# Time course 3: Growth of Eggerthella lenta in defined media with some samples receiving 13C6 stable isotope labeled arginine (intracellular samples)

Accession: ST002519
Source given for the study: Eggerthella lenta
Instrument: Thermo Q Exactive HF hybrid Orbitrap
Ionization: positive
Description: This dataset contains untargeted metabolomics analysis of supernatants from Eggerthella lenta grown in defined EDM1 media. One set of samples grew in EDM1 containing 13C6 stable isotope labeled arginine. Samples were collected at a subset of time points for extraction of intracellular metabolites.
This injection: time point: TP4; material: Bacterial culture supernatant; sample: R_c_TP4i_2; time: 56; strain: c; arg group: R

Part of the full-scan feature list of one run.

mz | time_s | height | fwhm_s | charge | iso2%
538.760 | 162 | 4.1e4 | 4 | - | -
100.039 | 162 | 3.9e4 | 16 | - | -
160.965 | 162 | 3.0e5 | 7 | - | -
201.991 | 162 | 2.9e5 | 8 | - | -
190.090 | 162 | 7.4e4 | 20 | - | -
343.212 | 162 | 4.9e4 | 8 | - | -
198.177 | 163 | 2.7e5 | 12 | - | -
196.162 | 163 | 2.4e5 | 38 | - | -
182.976 | 163 | 1.9e5 | 28 | - | -
438.835 | 163 | 1.8e5 | 5 | - | -
208.047 | 163 | 1.7e5 | 13 | - | -
200.237 | 163 | 1.7e5 | 8 | - | -
96.961 | 163 | 1.2e5 | 21 | - | -
333.931 | 163 | 9.4e4 | 4 | - | -
140.967 | 163 | 6.9e4 | 5 | - | -
146.097 | 163 | 6.1e4 | 55 | - | -
218.154 | 163 | 5.6e4 | 26 | - | -
214.126 | 163 | 5.6e4 | 13 | - | -
335.931 | 163 | 5.4e4 | 5 | - | -
223.054 | 163 | 4.9e4 | 9 | - | -
440.835 | 163 | 4.8e4 | 5 | - | -
272.903 | 163 | 4.4e4 | 8 | - | -
181.170 | 163 | 4.1e4 | 14 | - | -
156.150 | 163 | 3.9e4 | 27 | - | -
116.143 | 163 | 1.3e5 | 20 | - | -
196.220 | 163 | 7.1e4 | 19 | - | -
196.153 | 163 | 6.2e4 | 5 | - | -
156.102 | 163 | 5.3e4 | 38 | - | -
88.095 | 163 | 4.6e4 | 17 | - | -
195.994 | 163 | 4.4e4 | 32 | - | -
371.316 | 163 | 4.3e4 | 9 | - | -
77.999 | 163 | 4.0e4 | 19 | - | -
152.048 | 163 | 3.9e4 | 5 | - | -
99.014 | 164 | 7.3e4 | 4 | - | -
214.149 | 165 | 2.8e5 | 16 | - | -
182.191 | 165 | 2.2e5 | 7 | - | -
357.348 | 165 | 1.8e5 | 6 | 1 | -
288.271 | 165 | 5.0e4 | 3 | - | -
157.170 | 166 | 7.4e4 | 10 | - | -
431.824 | 166 | 5.5e4 | 15 | - | -
464.723 | 166 | 4.9e4 | 9 | - | -
99.969 | 166 | 4.6e4 | 4 | - | -
272.186 | 166 | 4.5e4 | 13 | - | -
176.144 | 166 | 4.4e4 | 24 | - | -
432.238 | 166 | 4.2e4 | 22 | - | -
214.030 | 166 | 2.1e5 | 7 | - | -
99.092 | 166 | 4.2e4 | 42 | - | -
197.168 | 167 | 9.9e4 | 13 | - | -
99.014 | 167 | 4.6e4 | 5 | - | -
196.120 | 167 | 7.4e4 | 31 | - | -
94.065 | 167 | 5.0e4 | 72 | - | -
176.074 | 168 | 1.6e5 | 16 | - | -
119.975 | 168 | 4.5e4 | 21 | - | -
144.081 | 168 | 4.4e4 | 6 | - | -
198.196 | 168 | 9.4e4 | 6 | - | -
309.895 | 168 | 4.3e4 | 5 | - | -
99.055 | 168 | 4.3e4 | 46 | - | -
146.988 | 168 | 4.1e4 | 13 | - | -
214.145 | 170 | 2.7e5 | 10 | - | -
299.306 | 170 | 1.4e5 | 5 | - | -
140.967 | 170 | 6.2e4 | 6 | - | -
404.817 | 170 | 4.2e4 | 8 | - | -
538.723 | 170 | 1.1e5 | 36 | - | -
146.118 | 170 | 1.1e5 | 5 | - | -
196.156 | 170 | 9.2e4 | 10 | - | -
313.929 | 170 | 4.0e4 | 38 | - | -
143.118 | 170 | 3.9e4 | 24 | - | -
337.122 | 170 | 3.9e4 | 7 | - | -
196.153 | 171 | 8.5e4 | 10 | - | -
141.928 | 171 | 7.1e4 | 18 | - | -
182.969 | 171 | 7.0e4 | 9 | - | -
213.976 | 171 | 5.4e4 | 13 | - | -
248.863 | 171 | 4.9e4 | 6 | - | -
210.185 | 171 | 4.7e4 | 16 | - | -
135.114 | 171 | 4.3e4 | 20 | - | -
74.085 | 171 | 3.9e4 | 50 | - | -
100.932 | 171 | 2.4e5 | 29 | - | -
196.159 | 171 | 2.4e5 | 113 | - | -
141.952 | 171 | 2.2e5 | 27 | - | -
230.248 | 171 | 6.9e4 | 17 | - | -
99.014 | 171 | 6.7e4 | 13 | - | -
145.105 | 171 | 6.3e4 | 43 | - | -
320.884 | 171 | 4.5e4 | 23 | - | -
214.064 | 172 | 1.3e5 | 17 | - | -
438.379 | 172 | 5.1e4 | 38 | - | -
136.112 | 172 | 1.0e5 | 7 | - | -
214.060 | 172 | 7.6e4 | 5 | - | -
214.122 | 172 | 7.0e4 | 6 | - | -
197.167 | 173 | 9.4e4 | 4 | - | -
198.194 | 173 | 6.9e4 | 12 | - | -
214.055 | 173 | 6.2e4 | 5 | - | -
260.151 | 174 | 4.8e4 | 27 | - | -
184.540 | 174 | 5.1e4 | 11 | - | -
187.981 | 174 | 4.5e4 | 6 | - | -
104.959 | 175 | 3.8e4 | 7 | - | -
198.177 | 175 | 3.0e5 | 13 | - | -
141.953 | 175 | 1.7e5 | 8 | - | -
218.212 | 175 | 1.2e5 | 14 | - | -
200.192 | 175 | 1.1e5 | 39 | - | -
144.976 | 176 | 7.9e4 | 23 | - | -
196.187 | 176 | 7.4e4 | 26 | - | -
97.965 | 176 | 4.3e4 | 6 | - | -
214.139 | 177 | 5.5e4 | 5 | - | -
214.109 | 177 | 3.4e5 | 23 | - | -
214.050 | 177 | 6.5e4 | 10 | - | -
105.954 | 178 | 5.4e5 | 60 | - | -
61.040 | 178 | 5.1e5 | 21 | - | -
196.180 | 178 | 2.1e5 | 40 | - | -
89.507 | 178 | 1.7e5 | 21 | - | -
215.105 | 178 | 1.2e5 | 7 | - | -
198.196 | 178 | 1.0e5 | 11 | - | -
196.184 | 178 | 9.9e4 | 53 | - | -
214.122 | 178 | 9.0e4 | 3 | - | -
182.940 | 178 | 6.4e4 | 31 | - | -
180.138 | 178 | 6.1e4 | 9 | - | -
99.969 | 178 | 5.3e4 | 11 | - | -
258.886 | 178 | 4.8e4 | 34 | - | -
215.035 | 178 | 4.4e4 | 33 | - | -
494.812 | 178 | 4.3e4 | 25 | - | -
400.822 | 178 | 3.9e4 | 14 | - | -
195.400 | 178 | 3.9e4 | 5 | - | -
127.087 | 178 | 3.8e4 | 17 | - | -
214.067 | 178 | 2.1e5 | 10 | - | -
209.946 | 178 | 5.7e4 | 89 | - | -
156.139 | 178 | 5.6e4 | 14 | - | -
394.353 | 178 | 5.4e4 | 38 | - | -
214.133 | 179 | 5.8e4 | 8 | - | -
343.212 | 179 | 4.1e4 | 14 | - | -
355.877 | 179 | 5.1e4 | 8 | - | -
196.222 | 181 | 6.4e4 | 21 | - | -
318.264 | 181 | 5.3e4 | 11 | - | -
140.967 | 181 | 5.2e4 | 25 | - | -
181.170 | 181 | 4.2e4 | 43 | - | -
271.275 | 181 | 3.1e5 | 6 | 1 | -
96.961 | 181 | 1.3e5 | 27 | - | -
146.118 | 181 | 9.2e4 | 4 | - | -
141.929 | 181 | 6.4e4 | 6 | - | -
99.948 | 181 | 6.1e4 | 12 | - | -
208.170 | 181 | 5.9e4 | 43 | - | -
214.205 | 181 | 5.3e4 | 33 | - | -
77.999 | 181 | 4.6e4 | 17 | - | -
165.114 | 181 | 3.9e4 | 15 | - | -
234.115 | 182 | 6.6e4 | 35 | - | -
196.152 | 182 | 8.7e4 | 20 | - | -
99.014 | 182 | 7.2e4 | 5 | - | -
182.941 | 182 | 6.5e4 | 6 | - | -
141.971 | 182 | 4.5e4 | 6 | - | -
214.067 | 183 | 2.0e5 | 9 | - | -
215.105 | 183 | 9.9e4 | 9 | - | -
214.127 | 183 | 6.7e4 | 14 | - | -
464.723 | 183 | 4.8e4 | 50 | - | -
214.060 | 185 | 1.0e5 | 11 | - | -
141.990 | 185 | 6.4e4 | 8 | - | -
228.232 | 185 | 6.1e4 | 45 | - | -
228.008 | 185 | 4.6e4 | 7 | - | -
214.070 | 185 | 3.7e5 | 11 | - | -
198.177 | 185 | 3.0e5 | 5 | - | -
141.954 | 185 | 1.9e5 | 15 | - | -
83.060 | 185 | 1.7e5 | 18 | - | -
300.199 | 185 | 1.3e5 | 6 | - | -
214.123 | 185 | 6.9e4 | 9 | - | -
145.097 | 185 | 4.8e4 | 16 | - | -
371.316 | 185 | 4.3e4 | 34 | - | -
599.390 | 185 | 4.1e4 | 3 | - | -
141.952 | 186 | 1.9e5 | 22 | - | -
80.050 | 186 | 4.4e4 | 91 | - | -
135.102 | 186 | 3.9e4 | 39 | - | -
115.964 | 186 | 1.1e5 | 43 | - | -
214.978 | 186 | 6.6e4 | 9 | - | -
239.149 | 186 | 5.9e4 | 37 | - | -
126.128 | 186 | 4.1e4 | 11 | - | -
214.972 | 187 | 1.3e5 | 4 | - | -
152.048 | 188 | 4.1e4 | 12 | - | -
272.186 | 189 | 8.1e4 | 6 | - | -
404.301 | 189 | 3.8e4 | 8 | - | -
214.032 | 190 | 3.3e5 | 18 | - | -
240.233 | 190 | 8.1e4 | 6 | - | -
99.014 | 190 | 6.9e4 | 6 | - | -
99.969 | 190 | 5.0e4 | 4 | - | -
314.015 | 190 | 4.7e4 | 8 | - | -
214.057 | 191 | 6.8e4 | 7 | - | -
336.311 | 191 | 3.9e4 | 14 | - | -
198.177 | 192 | 2.8e5 | 9 | - | -
112.956 | 192 | 1.8e5 | 82 | - | -
176.074 | 192 | 1.4e5 | 20 | - | -
214.119 | 192 | 9.0e4 | 25 | - | -
144.963 | 192 | 4.5e4 | 66 | - | -
156.138 | 192 | 4.1e4 | 5 | - | -
187.144 | 192 | 2.4e5 | 7 | - | -
215.105 | 192 | 9.6e4 | 11 | - | -
183.031 | 192 | 6.1e4 | 48 | - | -
99.014 | 192 | 5.2e4 | 7 | - | -
169.170 | 192 | 4.4e4 | 11 | - | -
64.016 | 192 | 4.1e4 | 8 | - | -
193.106 | 192 | 4.0e4 | 5 | - | -
196.219 | 193 | 7.8e4 | 35 | - | -
320.884 | 193 | 4.6e4 | 15 | - | -
260.151 | 193 | 4.1e4 | 9 | - | -
228.008 | 193 | 4.5e4 | 5 | - | -
141.969 | 194 | 6.1e4 | 9 | - | -
74.094 | 194 | 5.9e4 | 5 | - | -
144.977 | 194 | 5.5e4 | 10 | - | -
200.074 | 194 | 5.2e4 | 62 | - | -
110.060 | 194 | 4.5e4 | 26 | - | -
100.039 | 194 | 4.4e4 | 30 | - | -
214.150 | 195 | 1.8e5 | 12 | - | -
106.050 | 195 | 5.8e4 | 16 | - | -
141.952 | 195 | 2.1e5 | 19 | - | -
182.976 | 195 | 1.8e5 | 10 | - | -
196.184 | 195 | 1.2e5 | 7 | - | -
182.998 | 195 | 8.9e4 | 23 | - | -
97.965 | 195 | 4.8e4 | 12 | - | -
344.228 | 195 | 4.2e4 | 8 | - | -
77.039 | 196 | 6.0e5 | 7 | - | -
230.248 | 196 | 5.3e4 | 28 | - | -
160.133 | 196 | 4.7e4 | 9 | - | -
258.886 | 196 | 4.4e4 | 24 | - | -
218.091 | 196 | 4.1e4 | 9 | - | -
127.087 | 196 | 4.1e4 | 5 | - | -
84.045 | 196 | 5.2e4 | 28 | - | -
214.052 | 196 | 5.1e4 | 16 | - | -
213.975 | 196 | 4.8e4 | 15 | - | -
99.969 | 196 | 4.8e4 | 10 | - | -
145.097 | 196 | 4.4e4 | 32 | - | -
438.379 | 196 | 4.2e4 | 81 | - | -
260.259 | 196 | 4.1e4 | 4 | - | -
132.066 | 196 | 4.1e4 | 44 | - | -
223.108 | 196 | 3.9e4 | 3 | - | -
432.823 | 196 | 3.9e4 | 10 | - | -
197.168 | 197 | 1.0e5 | 27 | - | -
214.130 | 197 | 5.6e4 | 12 | - | -
220.118 | 197 | 1.2e5 | 7 | - | -
99.014 | 197 | 5.8e4 | 4 | - | -
208.154 | 198 | 1.6e5 | 17 | - | -
215.105 | 198 | 9.9e4 | 6 | - | -
140.967 | 198 | 5.0e4 | 14 | - | -
214.143 | 199 | 1.3e5 | 4 | - | -
214.060 | 199 | 9.4e4 | 8 | - | -
130.065 | 200 | 7.9e4 | 13 | - | -
198.174 | 200 | 5.8e4 | 2 | - | -
141.991 | 200 | 4.9e4 | 9 | - | -
182.976 | 201 | 1.6e5 | 20 | - | -
237.006 | 201 | 1.6e5 | 6 | - | -
400.822 | 201 | 4.9e4 | 23 | - | -
337.121 | 201 | 4.0e4 | 40 | - | -
228.008 | 201 | 3.9e4 | 2 | - | -
234.115 | 202 | 4.7e4 | 9 | - | -
193.143 | 202 | 3.8e4 | 3 | - | -
214.070 | 203 | 3.9e5 | 3 | - | -
214.112 | 203 | 2.6e5 | 12 | - | -
196.161 | 203 | 2.5e5 | 23 | - | -
141.953 | 203 | 2.0e5 | 10 | - | -
196.153 | 203 | 9.2e4 | 7 | - | -
141.970 | 203 | 5.2e4 | 5 | - | -
114.935 | 203 | 4.5e4 | 16 | - | -
119.975 | 203 | 4.0e4 | 14 | - | -
170.081 | 203 | 3.9e5 | 25 | - | -
214.146 | 203 | 3.0e5 | 24 | 1 | -
198.177 | 203 | 2.8e5 | 8 | - | -
223.054 | 203 | 5.5e4 | 3 | - | -
377.957 | 203 | 4.6e4 | 5 | - | -
77.039 | 204 | 5.8e5 | 10 | 1 | -
214.030 | 204 | 2.7e5 | 7 | - | -
142.004 | 204 | 1.8e5 | 45 | - | -
148.112 | 204 | 8.4e4 | 132 | - | -
220.170 | 204 | 6.7e4 | 24 | - | -
213.208 | 204 | 6.6e4 | 10 | - | -
99.014 | 204 | 6.6e4 | 7 | - | -
193.106 | 204 | 4.8e4 | 10 | - | -
196.118 | 204 | 6.4e4 | 18 | - | -
214.205 | 204 | 4.4e4 | 19 | - | -
144.081 | 204 | 4.4e4 | 39 | - | -
432.238 | 204 | 4.1e4 | 17 | - | -
176.144 | 204 | 4.0e4 | 22 | - | -
214.136 | 205 | 5.2e4 | 5 | - | -
144.977 | 206 | 5.3e4 | 5 | - | -
215.105 | 206 | 1.0e5 | 11 | - | -
198.196 | 206 | 8.9e4 | 16 | - | -
142.159 | 206 | 5.6e4 | 15 | - | -
214.126 | 206 | 5.3e4 | 9 | - | -
97.973 | 206 | 4.0e4 | 5 | - | -
227.220 | 206 | 3.9e4 | 13 | - | -
214.071 | 207 | 2.5e5 | 7 | - | -
103.087 | 207 | 1.2e5 | 78 | - | -
214.056 | 207 | 8.3e4 | 6 | - | -
143.090 | 207 | 6.6e4 | 11 | - | -
182.970 | 207 | 5.3e4 | 10 | - | -
196.152 | 207 | 7.8e4 | 21 | - | -
182.940 | 207 | 5.8e4 | 20 | - | -
141.929 | 208 | 6.0e4 | 15 | - | -
301.202 | 208 | 4.3e4 | 4 | - | -
141.970 | 209 | 4.9e4 | 7 | - | -
183.001 | 209 | 4.9e4 | 35 | - | -
300.199 | 209 | 3.1e5 | 7 | 2 | -
198.177 | 209 | 2.6e5 | 3 | - | -
599.390 | 209 | 6.3e4 | 7 | - | -
152.048 | 209 | 3.9e4 | 7 | - | -
99.969 | 210 | 4.2e4 | 18 | - | -
77.039 | 210 | 5.9e5 | 3 | - | -
214.064 | 210 | 1.0e5 | 4 | - | -
196.156 | 210 | 8.7e4 | 19 | - | -
198.194 | 210 | 8.6e4 | 13 | - | -
277.860 | 210 | 6.0e4 | 117 | - | -
219.048 | 210 | 5.9e4 | 59 | - | -
243.208 | 210 | 4.2e4 | 4 | - | -
260.151 | 210 | 4.1e4 | 10 | - | -
238.123 | 210 | 3.9e4 | 4 | - | -
178.975 | 210 | 3.8e4 | 6 | - | -
196.180 | 211 | 2.2e5 | 40 | - | -
154.123 | 211 | 5.7e4 | 15 | - | -
343.212 | 211 | 5.2e4 | 7 | - | -
101.107 | 212 | 1.3e5 | 30 | - | -
140.144 | 212 | 6.3e4 | 12 | - | -
239.149 | 212 | 5.8e4 | 46 | - | -
404.817 | 212 | 5.0e4 | 47 | - | -
363.790 | 212 | 3.9e4 | 13 | - | -
92.037 | 212 | 3.1e5 | 26 | - | -
141.953 | 212 | 1.9e5 | 18 | - | -
214.116 | 212 | 1.4e5 | 14 | - | -
197.168 | 212 | 1.1e5 | 25 | - | -
196.120 | 212 | 8.1e4 | 15 | - | -
110.522 | 212 | 6.4e4 | 8 | - | -
99.014 | 212 | 6.1e4 | 14 | - | -
140.967 | 212 | 4.6e4 | 6 | - | -
198.134 | 212 | 4.5e4 | 25 | - | -
214.032 | 213 | 2.8e5 | 20 | - | -
196.944 | 213 | 4.2e4 | 19 | - | -
88.112 | 213 | 5.8e5 | 4 | - | -
179.064 | 213 | 4.4e4 | 103 | - | -
141.991 | 214 | 4.1e4 | 8 | - | -
314.014 | 214 | 3.9e4 | 11 | - | -
214.150 | 214 | 2.3e5 | 14 | 1 | -
198.195 | 214 | 8.3e4 | 14 | - | -
214.052 | 214 | 6.7e4 | 8 | - | -
198.177 | 215 | 2.8e5 | 9 | - | -
214.060 | 215 | 1.0e5 | 11 | - | -
196.156 | 215 | 9.7e4 | 9 | - | -
150.055 | 217 | 1.2e5 | 9 | - | -
360.150 | 217 | 6.6e4 | 5 | - | -
214.131 | 217 | 5.0e4 | 13 | - | -
211.200 | 217 | 4.8e4 | 5 | - | -
228.008 | 217 | 4.7e4 | 5 | - | -
253.192 | 218 | 1.6e5 | 8 | - | -
197.001 | 218 | 5.5e4 | 24 | - | -
400.822 | 218 | 4.3e4 | 26 | - | -
214.146 | 218 | 3.0e5 | 12 | - | -
198.196 | 218 | 8.2e4 | 11 | - | -
196.221 | 218 | 7.9e4 | 12 | - | -
141.989 | 218 | 6.1e4 | 13 | - | -
214.035 | 219 | 1.6e5 | 4 | - | -
214.126 | 219 | 5.3e4 | 4 | - | -
140.967 | 219 | 4.1e4 | 6 | - | -
184.990 | 220 | 6.2e4 | 5 | - | -
206.067 | 220 | 4.8e4 | 72 | - | -
144.988 | 221 | 6.0e4 | 5 | - | -
182.941 | 221 | 5.4e4 | 7 | - | -
152.048 | 221 | 4.2e4 | 6 | - | -
213.207 | 223 | 7.0e4 | 6 | - | -
218.091 | 223 | 4.0e4 | 46 | - | -
214.978 | 224 | 7.4e4 | 6 | - | -
166.098 | 224 | 1.5e5 | 203 | - | -
208.170 | 224 | 5.3e4 | 51 | - | -
99.969 | 224 | 4.3e4 | 8 | - | -
61.040 | 225 | 5.7e5 | 10 | - | -
70.065 | 225 | 2.9e5 | 10 | - | -
140.967 | 225 | 5.1e4 | 7 | - | -
231.990 | 225 | 4.0e4 | 7 | - | -
214.070 | 225 | 3.4e5 | 8 | - | -
214.113 | 225 | 2.1e5 | 7 | - | -
214.036 | 225 | 1.5e5 | 3 | - | -
255.006 | 225 | 1.3e5 | 6 | - | -
214.972 | 225 | 1.2e5 | 6 | - | -
141.947 | 225 | 6.0e4 | 15 | - | -
140.053 | 225 | 4.9e4 | 8 | - | -
337.121 | 225 | 4.0e4 | 9 | - | -
214.148 | 226 | 2.9e5 | 7 | - | -
213.980 | 226 | 2.6e5 | 7 | - | -
359.910 | 226 | 1.1e5 | 9 | - | -
336.311 | 226 | 5.6e4 | 8 | - | -
182.969 | 226 | 5.1e4 | 7 | - | -
118.117 | 226 | 5.0e4 | 3 | - | -
99.014 | 226 | 4.5e4 | 6 | - | -
119.975 | 226 | 3.9e4 | 9 | - | -
214.030 | 227 | 2.8e5 | 4 | - | -
198.180 | 227 | 1.7e5 | 5 | - | -
459.835 | 228 | 5.9e4 | 9 | - | -
119.120 | 228 | 4.5e4 | 4 | - | -
140.126 | 228 | 4.0e4 | 16 | - | -
164.107 | 228 | 4.8e4 | 54 | - | -
214.119 | 229 | 7.4e4 | 13 | - | -
432.238 | 229 | 4.8e4 | 38 | - | -
246.243 | 230 | 5.1e4 | 10 | - | -
110.522 | 230 | 4.4e4 | 12 | - | -
320.884 | 230 | 4.4e4 | 48 | - | -
141.946 | 230 | 4.0e4 | 13 | - | -
127.087 | 230 | 3.9e4 | 30 | - | -
214.145 | 230 | 2.3e5 | 3 | - | -
214.067 | 230 | 2.0e5 | 10 | - | -
214.126 | 230 | 5.2e4 | 8 | - | -
230.248 | 231 | 6.5e4 | 12 | - | -
